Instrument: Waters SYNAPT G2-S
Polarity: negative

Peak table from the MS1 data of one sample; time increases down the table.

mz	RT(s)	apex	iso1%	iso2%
188.986	568	5.8e2	-	-
269.046	568	5.4e2	-	-
498.931	568	3.8e2	-	-
204.982	568	3.5e2	-	-
253.217	569	5.8e3	17	-
351.219	569	4.4e3	20	-
351.149	569	1.8e3	21	-
297.244	569	1.4e3	-	-
381.138	569	1.0e3	-	-
321.207	569	6.5e2	-	-
365.144	569	4.5e2	-	-
551.249	569	4.4e2	-	-
489.239	571	4.2e3	-	-
383.190	571	1.6e3	-	-
588.165	571	1.0e3	-	-
577.207	571	8.9e2	-	-
661.170	571	5.2e2	38	-
399.255	573	3.7e3	-	-
609.147	573	1.0e3	40	-
593.181	573	8.6e2	-	-
452.205	574	4.2e2	-	-
377.164	575	5.0e3	21	-
525.194	575	4.5e3	30	-
347.221	575	3.8e3	-	-
134.894	575	2.4e3	-	-
429.195	575	1.5e3	-	-
136.891	575	1.0e3	-	-
437.221	575	4.2e2	-	-
473.185	575	3.9e2	-	-
552.250	575	3.4e2	-	-
407.154	576	2.6e3	30	-
391.159	576	2.0e3	-	-
371.099	576	7.0e2	19	-
997.468	576	5.3e2	-	-
273.078	576	4.8e2	-	-
187.097	576	4.2e2	-	-
525.035	577	4.0e2	-	-
625.119	579	6.0e2	-	-
527.197	580	7.3e2	-	-
112.985	580	5.1e2	-	-
469.226	580	4.2e2	-	-
381.176	580	4.1e2	-	-
433.334	580	3.6e2	-	-
413.271	581	3.0e3	-	-
347.187	581	2.1e3	27	-
339.149	581	1.1e3	-	-
365.234	581	1.1e3	-	-
511.223	581	9.4e2	-	-
369.139	581	6.2e2	-	-
344.154	581	5.5e2	23	-
379.268	581	4.6e2	-	-
405.173	582	1.7e3	-	-
369.174	582	9.2e2	24	-
457.319	582	8.7e2	-	-
377.273	582	4.4e2	-	-
589.168	582	4.1e2	-	-
285.117	584	7.1e2	28	-
593.186	584	3.6e2	-	-
369.170	585	9.4e2	23	-
365.164	585	8.7e2	31	-
299.259	585	6.3e2	-	-
395.155	585	3.5e2	-	-
469.230	586	3.7e2	-	-
385.190	587	4.4e2	-	-
588.172	588	4.9e2	-	-
279.124	589	9.3e2	-	-
435.205	590	4.8e2	-	-
431.192	591	2.2e3	36	20
135.970	591	6.2e2	-	-
339.127	591	3.6e2	-	-
383.190	592	3.9e3	36	-
178.051	592	4.2e2	-	-
422.985	593	3.8e2	-	-
353.033	596	8.3e2	-	-
567.022	596	4.9e2	25	-
263.060	597	8.9e2	18	-
299.259	597	7.7e2	-	-
116.928	598	5.0e3	-	-
353.164	598	4.9e3	17	-
383.153	598	2.2e3	-	-
323.220	598	1.2e3	-	-
551.049	598	1.1e3	30	23
368.159	598	9.8e2	-	-
595.289	598	7.7e2	-	-
339.195	598	5.0e2	-	-
311.167	598	4.8e2	-	-
339.163	598	4.3e2	-	-
135.895	598	3.9e2	-	-
273.077	599	5.8e2	21	-
433.186	599	3.9e2	-	-
279.233	599	3.9e2	-	-
785.339	600	1.7e3	-	-
136.892	600	1.4e3	-	-
499.364	600	5.4e2	-	-
379.270	600	4.2e2	-	-
134.894	601	3.6e3	-	-
379.179	601	3.2e3	19	-
393.174	601	2.4e3	33	-
349.236	601	2.1e3	-	-
409.169	601	1.6e3	25	-
283.110	601	7.4e2	21	-
407.189	604	2.1e3	36	-
530.070	604	8.6e2	-	-
153.019	604	6.6e2	-	-
222.840	604	3.8e2	-	-
100.933	606	1.4e3	-	-
435.206	606	6.1e2	-	-
200.995	606	3.5e2	-	-
531.064	606	3.5e2	-	-
200.859	607	1.6e3	-	-
201.859	607	5.8e2	-	-
256.846	607	3.7e2	-	-
199.851	608	6.4e2	-	-
571.290	608	6.3e2	-	-
117.928	609	7.4e2	-	-
657.341	609	4.1e2	66	-
408.196	609	3.9e2	-	-
216.854	610	1.7e3	-	-
483.272	610	3.9e2	-	-
251.133	610	3.8e2	-	-
217.854	611	4.1e2	-	-
178.050	612	5.1e2	-	-
357.164	612	3.8e2	-	-
567.025	613	6.5e2	-	-
118.925	613	5.8e2	-	-
244.976	613	4.4e2	-	-
433.235	617	4.9e2	-	-
587.160	617	4.3e2	-	-
309.101	618	8.9e2	-	-
321.046	618	4.9e2	-	-
396.190	618	4.5e2	-	-
395.190	619	8.3e2	-	-
135.971	620	5.9e2	-	-
527.270	620	5.7e2	23	-
341.142	622	7.7e2	28	-
433.188	622	5.3e2	44	-
437.222	622	4.8e2	-	-
144.923	626	9.9e2	-	-
238.836	628	5.4e2	-	-
128.928	628	3.7e2	-	-
331.192	630	3.5e3	21	-
405.066	632	5.1e2	-	-
433.062	633	4.5e2	-	-
531.072	633	3.5e2	-	-
365.074	634	1.2e3	30	12
283.138	634	8.2e2	-	-
469.227	634	5.7e2	-	-
369.301	634	4.0e2	-	-
323.108	634	4.0e2	-	-
333.136	635	1.9e3	20	-
350.126	635	3.6e2	-	-
283.264	637	3.8e3	-	-
381.196	639	2.7e3	-	-
409.206	639	2.3e3	34	-
409.312	639	1.5e3	33	-
395.190	639	1.3e3	-	-
411.185	639	1.0e3	35	-
415.226	639	6.5e2	-	-
836.584	640	7.3e2	-	-
307.159	640	4.2e2	-	-
178.052	640	3.6e2	-	-
467.284	644	1.0e3	42	-
433.237	646	4.2e2	-	-
354.146	647	4.0e2	-	-
837.586	650	4.7e2	-	-
483.274	651	6.6e2	-	-
377.162	651	6.3e2	-	-
279.164	654	4.9e3	14	6
309.153	655	5.3e2	-	-
365.141	657	8.4e2	-	-
397.079	657	3.5e2	-	-
299.150	658	1.1e3	18	-
438.956	662	5.2e2	-	-
530.076	662	3.9e2	-	-
397.206	663	3.9e2	-	-
421.188	664	5.3e2	-	-
321.174	665	4.3e3	21	10
236.961	666	3.4e2	-	-
168.990	668	4.2e2	-	-
386.238	669	3.4e2	-	-
397.227	670	5.6e3	22	6
489.215	672	1.2e3	28	-
280.975	672	4.7e2	-	-
521.152	672	4.6e2	51	-
393.105	673	3.8e2	-	-
401.001	673	3.8e2	-	-
323.190	674	1.8e3	15	-
493.225	674	4.5e2	-	-
361.167	675	1.4e3	21	-
377.141	675	3.7e2	-	-
471.243	676	1.5e3	25	-
441.254	677	3.2e3	22	-
479.082	677	4.4e2	-	-
411.092	677	4.0e2	-	-
485.280	679	1.7e3	27	-
135.971	679	5.9e2	-	-
295.186	679	4.7e2	-	-
323.169	680	5.0e2	-	-
411.095	680	5.0e2	-	-
396.148	680	3.4e2	-	-
379.157	681	1.9e3	-	-
529.306	681	1.2e3	-	-
183.012	681	7.3e2	-	-
573.334	681	5.2e2	41	-
397.333	684	9.5e2	-	-
497.260	684	7.8e2	-	-
337.206	684	5.1e2	-	-
472.250	684	3.6e2	-	-
380.160	685	5.8e2	-	-
266.151	685	5.7e2	-	-
200.997	685	3.7e2	-	-
297.154	686	4.3e2	-	-
367.216	687	1.1e3	27	-
530.071	689	7.3e2	-	-
411.223	691	2.2e3	19	-
405.194	695	4.0e2	-	-
411.243	696	6.8e2	-	-
307.195	698	1.8e3	22	-
481.304	698	4.5e2	35	-
193.087	698	3.7e2	-	-
327.182	707	1.6e3	-	-
279.161	707	3.8e2	-	-
183.012	708	4.9e2	-	-
199.007	710	3.5e2	-	-
381.232	712	5.0e3	19	5
381.174	713	8.6e2	-	-
393.172	714	1.2e3	-	-
218.986	714	3.4e2	-	-
362.239	719	3.8e2	-	-
351.222	722	5.8e2	-	-
425.259	723	1.7e3	37	-
321.211	725	3.1e3	22	8
423.986	729	4.4e2	-	-
349.206	730	4.8e2	-	-
129.975	731	3.7e2	-	-
205.978	732	3.9e2	-	-
469.285	733	5.7e2	44	-
367.158	733	3.6e2	-	-
337.207	735	5.9e2	-	-
266.149	736	4.3e2	-	-
187.097	740	3.9e2	-	-
433.237	741	3.5e2	-	-
178.051	742	8.2e2	-	-
381.174	745	7.7e2	-	-
128.928	745	3.6e2	-	-
341.205	746	4.5e2	-	-
172.098	746	4.5e2	-	-
184.097	746	3.5e2	-	-
491.359	748	3.5e2	-	-
341.198	749	4.8e2	-	-
365.237	750	6.4e2	-	-
425.365	752	9.7e2	20	-
327.127	753	8.5e2	-	-
340.204	754	1.6e3	-	-
407.188	754	4.8e2	-	-
199.007	755	4.6e2	-	-
279.163	756	4.1e2	-	-
165.999	756	3.6e2	-	-
193.087	757	3.9e2	-	-
341.143	760	8.6e2	-	-
367.158	761	3.4e2	-	-
439.253	765	1.1e3	42	28
353.143	766	1.2e3	34	-
266.149	767	4.0e2	-	-
356.161	768	1.0e3	-	-
384.193	768	7.1e2	-	-
369.174	768	4.2e2	-	-
337.042	771	4.2e2	-	-
157.012	772	3.7e2	-	-
409.263	773	3.6e2	-	-
244.977	776	3.9e2	-	-
279.163	777	4.0e2	-	-
567.024	777	3.5e2	-	-
129.975	780	4.5e2	-	-
337.208	780	3.6e2	-	-
439.381	781	5.1e2	-	-
481.426	784	4.6e2	-	-
381.174	788	8.1e2	40	-
213.016	788	3.4e2	-	-
865.506	791	3.9e2	-	-
294.182	793	3.9e2	-	-
201.497	796	8.3e2	-	-
135.971	796	8.2e2	-	-
144.923	796	7.0e2	-	-
266.151	796	6.9e2	-	-
391.226	796	6.6e2	-	-
146.966	796	5.2e2	-	-
215.002	797	5.8e3	-	-
206.986	797	5.6e3	-	-
470.947	797	5.2e3	13	-
349.002	797	4.9e3	-	-
336.030	797	4.7e3	-	-
166.000	797	4.5e3	-	-
377.071	797	3.5e3	-	-
258.992	797	3.5e3	-	-
333.008	797	3.4e3	-	-
167.008	797	3.1e3	-	-
268.037	797	2.7e3	-	-
121.029	797	2.6e3	-	-
201.994	797	2.3e3	-	-
351.018	797	2.1e3	-	-
428.960	797	2.0e3	-	-
176.013	797	1.9e3	15	-
551.049	797	1.7e3	31	-
479.010	797	1.7e3	-	-
168.016	797	1.7e3	-	-
452.994	797	1.5e3	-	-
216.991	797	1.5e3	-	-
175.005	797	1.3e3	-	-
452.937	797	1.3e3	-	-
456.951	797	1.3e3	-	-
216.854	797	1.3e3	-	-
183.002	797	1.3e3	-	-
455.978	797	1.3e3	-	-
253.050	797	1.2e3	-	-
222.981	797	1.2e3	-	-
224.003	797	1.2e3	-	-
230.996	797	1.2e3	-	-
244.005	797	1.2e3	-	-
450.942	797	1.2e3	-	-
470.968	797	1.0e3	-	-
466.916	797	9.8e2	-	-
280.974	797	9.3e2	-	-
359.001	797	8.8e2	-	-
468.953	797	8.6e2	-	-
245.012	797	7.3e2	-	-
480.945	797	7.0e2	-	-
386.959	797	6.9e2	-	-
355.038	797	6.7e2	-	-
434.947	797	6.5e2	-	-
390.991	797	6.1e2	-	-
232.976	797	6.1e2	-	-
161.016	797	5.8e2	-	-
452.957	797	5.8e2	-	-
137.024	797	5.7e2	-	-
149.994	797	5.7e2	-	-
231.516	797	5.5e2	-	-
188.984	797	4.6e2	-	-
204.030	797	4.6e2	-	-
218.012	797	4.4e2	-	-
248.974	797	3.5e2	-	-
306.921	799	9.9e2	-	-
322.893	799	6.7e2	-	-
238.931	799	4.7e2	-	-
274.885	799	3.5e2	-	-
180.973	800	2.8e3	-	-
332.922	800	2.8e3	-	-
264.934	800	1.7e3	-	-
186.930	800	1.1e3	-	-
595.290	800	8.3e2	-	-
571.291	800	6.6e2	-	-
270.889	800	3.7e2	-	-
433.235	801	5.2e2	-	-
130.966	802	5.6e3	-	-
146.961	802	1.8e3	-	-
276.882	802	1.5e3	-	-
278.878	802	7.7e2	-	-
102.970	802	5.3e2	-	-
310.872	803	3.4e2	-	-
116.928	806	1.0e3	-	-
164.927	806	6.7e2	-	-
529.067	807	4.1e3	22	-
258.992	808	5.7e2	-	-
551.050	808	5.4e2	-	-
353.034	809	5.3e2	-	-
228.010	809	4.6e2	-	-
401.001	809	3.8e2	-	-
324.863	809	3.7e2	-	-
200.995	811	1.7e3	-	-
321.044	811	1.4e3	26	-
422.983	811	1.2e3	19	-
186.856	811	7.7e2	-	-
320.037	811	6.7e2	-	-
173.997	811	5.0e2	-	-
215.002	811	4.9e2	-	-
188.854	811	4.5e2	-	-
184.876	811	3.8e2	-	-
121.029	811	3.5e2	-	-
160.842	812	1.3e3	-	-
207.994	812	1.3e3	-	-
162.839	812	1.0e3	-	-
310.859	812	8.3e2	-	-
276.897	812	5.8e2	-	-
215.992	812	5.3e2	-	-
213.976	812	5.0e2	-	-
164.836	812	4.5e2	-	-
219.845	812	4.0e2	-	-
205.978	812	3.9e2	-	-
199.007	812	3.5e2	-	-
320.886	813	2.2e3	-	-
326.831	813	5.4e2	-	-
182.896	813	5.2e2	-	-
160.018	813	4.6e2	-	-
136.909	813	4.6e2	-	-
332.789	813	4.4e2	-	-
282.854	813	3.9e2	-	-
170.871	813	3.7e2	-	-
330.808	813	3.4e2	-	-
166.000	813	3.4e2	-	-
411.979	814	1.2e3	22	-
